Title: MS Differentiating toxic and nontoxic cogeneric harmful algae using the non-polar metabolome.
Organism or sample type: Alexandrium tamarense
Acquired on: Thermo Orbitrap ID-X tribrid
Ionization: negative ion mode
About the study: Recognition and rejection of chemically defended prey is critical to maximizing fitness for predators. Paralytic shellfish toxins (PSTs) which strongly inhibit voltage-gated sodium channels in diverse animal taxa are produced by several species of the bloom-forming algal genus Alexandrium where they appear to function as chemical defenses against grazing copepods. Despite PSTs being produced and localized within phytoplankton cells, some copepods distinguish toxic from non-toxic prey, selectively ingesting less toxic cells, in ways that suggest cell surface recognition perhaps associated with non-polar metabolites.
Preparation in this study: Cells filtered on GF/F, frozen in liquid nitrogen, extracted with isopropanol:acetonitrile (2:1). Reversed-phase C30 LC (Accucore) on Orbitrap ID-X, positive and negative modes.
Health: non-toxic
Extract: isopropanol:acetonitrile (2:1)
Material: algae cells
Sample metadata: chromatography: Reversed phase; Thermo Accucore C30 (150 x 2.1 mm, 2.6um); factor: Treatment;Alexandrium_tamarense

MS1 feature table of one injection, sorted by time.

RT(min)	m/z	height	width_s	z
3.56	625.422	8.4e4	4	-
3.56	601.029	7.6e4	5	-
3.57	1495.060	1.3e5	4	1
3.57	467.422	1.2e5	5	-
3.57	794.542	7.2e4	2	-
3.57	1652.121	7.0e4	4	1
3.57	1764.234	3.3e5	3	1
3.57	972.604	3.2e5	5	1
3.57	373.010	1.3e5	17	-
3.57	1981.263	7.7e4	4	1
3.58	1634.192	3.7e5	3	1
3.58	739.501	1.1e5	7	1
3.58	1504.150	8.3e4	4	1
3.59	951.235	3.3e5	3	1
3.59	894.588	1.8e5	5	1
3.59	933.580	1.4e5	5	1
3.60	805.559	3.2e5	6	1
3.61	731.487	3.0e5	5	1
3.61	743.487	2.1e5	6	1
3.61	842.561	1.7e5	6	1
3.61	1499.087	1.1e5	3	1
3.61	1741.138	1.1e5	4	1
3.62	1629.130	1.1e5	3	1
3.63	905.544	2.7e5	4	1
3.63	949.506	1.9e5	6	-
3.64	804.584	1.7e5	5	1
3.64	1606.031	1.2e5	3	1
3.64	1591.097	1.1e5	2	-
3.64	1521.072	1.1e5	4	1
3.64	494.341	9.5e4	2	-
3.64	1494.026	8.8e4	3	1
3.64	231.932	8.8e4	9	-
3.64	499.431	8.5e4	3	-
3.64	971.555	7.2e4	4	1
3.64	697.449	7.0e4	4	-
3.65	759.482	3.4e5	4	1
3.65	883.488	2.9e5	3	1
3.65	999.498	2.6e5	4	1
3.65	902.586	1.5e5	4	1
3.65	786.501	1.4e5	3	-
